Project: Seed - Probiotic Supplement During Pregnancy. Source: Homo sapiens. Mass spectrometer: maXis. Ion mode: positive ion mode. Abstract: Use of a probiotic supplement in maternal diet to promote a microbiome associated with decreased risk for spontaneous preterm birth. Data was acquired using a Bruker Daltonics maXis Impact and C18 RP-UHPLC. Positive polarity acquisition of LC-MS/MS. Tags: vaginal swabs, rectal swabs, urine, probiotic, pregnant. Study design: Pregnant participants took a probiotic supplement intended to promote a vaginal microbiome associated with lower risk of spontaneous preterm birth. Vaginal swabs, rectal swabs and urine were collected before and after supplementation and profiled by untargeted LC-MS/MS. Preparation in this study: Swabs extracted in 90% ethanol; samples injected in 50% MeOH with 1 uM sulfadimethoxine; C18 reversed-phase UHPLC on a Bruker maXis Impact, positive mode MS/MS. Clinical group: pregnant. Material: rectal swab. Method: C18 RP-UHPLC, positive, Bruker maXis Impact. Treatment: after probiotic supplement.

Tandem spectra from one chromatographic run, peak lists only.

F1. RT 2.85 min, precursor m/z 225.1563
m/z, I
95.0601, 11.8
96.0677, 27.1
109.0773, 18.6
110.0804, 4.9
179.1542, 27.9
207.1482, 100.0
208.1533, 8.8

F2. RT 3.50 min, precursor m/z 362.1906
m/z, I
89.0597, 6.5
105.0336, 3.7
111.0415, 4.9
183.0771, 3.6
189.0454, 3.7
229.0745, 4.1
233.0718, 6.5
359.1811, 5.0
359.6816, 11.6
362.1896, 100.0

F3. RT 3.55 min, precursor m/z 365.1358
m/z, I
160.0482, 14.2
211.0934, 22.2
217.0798, 19.8
245.0675, 22.7
281.1822, 16.8
309.1736, 17.5
347.1830, 17.8
349.1893, 21.2
363.1761, 53.6
365.1371, 100.0

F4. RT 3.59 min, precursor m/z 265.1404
m/z, I
107.0474, 11.3
125.0583, 5.7
171.0320, 4.1
191.1038, 4.1
209.0469, 5.8
209.1210, 7.6
245.0675, 5.4
249.1474, 4.0
263.1251, 5.8
265.1395, 100.0

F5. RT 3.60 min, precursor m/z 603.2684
m/z, I
227.0588, 53.4
245.0692, 44.3
263.0786, 16.7
265.1409, 10.0
291.1219, 11.1
305.1381, 8.0
307.1520, 18.1
365.1363, 20.8
415.1625, 100.0
416.1653, 22.3

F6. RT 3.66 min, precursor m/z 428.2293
m/z, I
105.0349, 1.0
133.0845, 2.2
155.0691, 1.2
233.0686, 2.1
277.0985, 1.3
365.1495, 1.3
425.2190, 4.7
425.7229, 2.7
426.2232, 2.0
428.2283, 100.0

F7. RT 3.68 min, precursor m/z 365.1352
m/z, I
111.0800, 46.4
133.0997, 60.7
149.0526, 51.8
248.1421, 84.0
249.1082, 50.0
348.2367, 47.6
349.1965, 82.8
351.2233, 47.0
363.1759, 67.3
363.2137, 100.0

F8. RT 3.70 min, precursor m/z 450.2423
m/z, I
89.0593, 1.0
133.0862, 1.8
177.1094, 1.1
196.0864, 0.6
233.0700, 0.9
277.0962, 1.1
447.2323, 5.2
447.7344, 2.4
448.2374, 1.2
450.2410, 100.0

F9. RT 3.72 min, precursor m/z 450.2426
m/z, I
89.0608, 3.3
133.0866, 3.6
177.1100, 2.4
218.0977, 2.7
233.0762, 4.9
234.0821, 2.2
433.2260, 2.1
447.2355, 5.8
448.2278, 2.5
450.2418, 100.0

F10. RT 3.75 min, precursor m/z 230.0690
m/z, I
77.0383, 9.3
105.0328, 81.7
145.0162, 9.8
147.9826, 15.4
149.0587, 31.9
160.9901, 100.0
161.9932, 7.9
179.0006, 62.4
197.0109, 30.4
215.0214, 8.7

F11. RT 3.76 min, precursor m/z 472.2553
m/z, I
105.0329, 25.5
149.0592, 100.0
220.9889, 16.1
233.0771, 18.7
238.9991, 14.7
261.1100, 15.5
263.1240, 21.3
265.0141, 31.2
283.0252, 20.3
472.2550, 66.4

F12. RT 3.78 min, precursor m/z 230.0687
m/z, I
105.0323, 89.1
145.0157, 8.3
147.9824, 13.0
149.0585, 32.7
160.9900, 100.0
161.9945, 8.3
165.9917, 9.6
179.0004, 75.3
197.0109, 29.6
215.0217, 12.4

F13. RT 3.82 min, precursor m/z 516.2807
m/z, I
193.1597, 1.3
211.1667, 1.4
233.0769, 2.1
251.1609, 1.7
289.1387, 1.7
305.1343, 7.3
307.1857, 2.6
513.2737, 2.1
513.7705, 2.0
516.2807, 100.0

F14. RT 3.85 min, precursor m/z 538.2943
m/z, I
133.0856, 1.0
177.1112, 0.7
337.1049, 1.2
477.2450, 1.2
478.2449, 0.5
535.2839, 2.2
535.7884, 1.7
536.2899, 0.7
538.2936, 100.0

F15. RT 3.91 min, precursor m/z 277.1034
m/z, I
99.0792, 2.6
107.0471, 13.4
133.0618, 5.2
147.0794, 2.6
155.0379, 4.1
160.9896, 3.9
173.0494, 3.8
262.1344, 2.9
275.1123, 3.0
277.1025, 100.0

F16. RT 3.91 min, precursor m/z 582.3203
m/z, I
133.0855, 1.0
233.0766, 1.1
277.1028, 2.5
337.1060, 1.0
355.0402, 0.8
443.1576, 0.7
461.1766, 0.7
579.3221, 1.5
580.3553, 0.8
582.3194, 100.0

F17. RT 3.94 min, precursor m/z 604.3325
m/z, I
89.0591, 1.0
133.0852, 1.1
144.0757, 0.9
188.1034, 0.7
277.1022, 0.6
337.1045, 1.5
349.1975, 0.7
601.3225, 2.5
601.8248, 1.4
604.3331, 100.0

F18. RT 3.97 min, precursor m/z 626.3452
m/z, I
477.9910, 1.3
540.0029, 2.4
541.0042, 5.2
542.0098, 1.6
559.0093, 2.5
622.0266, 2.0
623.0281, 56.0
623.3378, 2.2
624.0302, 14.9
626.3448, 100.0

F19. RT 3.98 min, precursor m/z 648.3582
m/z, I
133.0852, 1.2
177.1118, 0.7
321.1648, 0.8
335.1801, 1.1
337.1031, 4.3
338.1064, 0.8
645.3513, 1.5
645.8492, 1.2
646.3386, 0.7
648.3586, 100.0

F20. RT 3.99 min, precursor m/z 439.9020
m/z, I
89.0605, 12.8
133.0825, 12.2
160.9912, 13.7
178.9996, 19.4
233.0755, 29.4
237.1092, 13.3
437.2486, 100.0
437.8935, 28.2
438.2405, 51.3
439.9002, 85.3

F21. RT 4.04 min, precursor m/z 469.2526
m/z, I
218.0982, 11.4
233.0722, 28.4
249.1465, 7.9
253.1000, 8.1
261.1066, 10.3
277.0895, 10.5
449.2593, 18.1
466.2531, 9.0
467.2525, 57.3
469.2539, 100.0

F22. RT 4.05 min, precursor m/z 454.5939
m/z, I
102.0653, 21.1
105.0371, 25.3
133.0846, 48.1
144.0764, 20.8
146.0913, 22.8
233.0752, 45.7
249.1449, 95.1
435.2697, 33.4
451.2628, 25.8
452.2666, 100.0

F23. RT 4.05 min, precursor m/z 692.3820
m/z, I
89.0592, 2.7
124.0808, 3.8
133.0848, 5.2
177.1089, 2.6
335.1801, 2.7
337.1004, 2.7
349.1537, 2.8
349.1981, 6.9
689.3372, 2.8
692.3868, 100.0

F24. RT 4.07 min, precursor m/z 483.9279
m/z, I
133.0833, 15.1
144.0758, 8.6
177.1101, 14.9
233.0769, 14.9
307.1446, 7.9
481.2366, 19.4
481.2732, 25.5
481.9268, 30.1
482.2638, 26.0
483.9273, 100.0

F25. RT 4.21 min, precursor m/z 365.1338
m/z, I
155.1067, 19.1
195.0981, 100.0
201.0899, 8.8
211.0622, 24.1
229.0746, 14.7
267.1547, 13.1
319.1875, 10.2
363.1784, 11.2
363.2105, 36.1
365.1312, 37.4

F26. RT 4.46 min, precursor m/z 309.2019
m/z, I
105.0326, 12.8
105.0690, 8.2
111.0814, 5.2
117.0686, 7.5
121.1006, 7.3
160.9935, 16.5
179.0019, 9.6
191.1401, 6.5
307.1853, 100.0
309.2020, 31.9

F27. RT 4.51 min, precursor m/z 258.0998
m/z, I
95.0832, 20.8
105.0335, 76.5
105.0685, 28.0
123.0795, 73.5
151.0760, 47.7
160.9899, 100.0
163.0782, 18.2
179.0004, 58.5
197.0115, 18.1
215.0190, 14.1

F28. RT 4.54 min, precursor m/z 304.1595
m/z, I
105.0324, 46.4
160.9900, 100.0
161.9935, 15.3
178.9998, 56.5
197.0097, 23.4
211.0624, 22.9
213.0796, 18.3
235.1005, 15.7
251.0932, 33.7
269.1046, 27.3

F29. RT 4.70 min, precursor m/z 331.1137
m/z, I
95.0492, 4.2
95.0858, 4.0
105.0330, 6.9
121.1019, 4.2
135.1157, 4.7
147.1162, 5.5
149.0570, 13.8
183.1396, 3.7
185.1309, 4.7
331.1144, 100.0

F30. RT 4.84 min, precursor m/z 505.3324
m/z, I
119.0843, 2.3
229.0769, 3.8
251.1296, 2.8
261.1129, 5.6
279.1584, 2.8
385.1682, 2.2
463.2617, 2.2
502.2830, 2.3
503.3012, 16.4
505.3304, 100.0
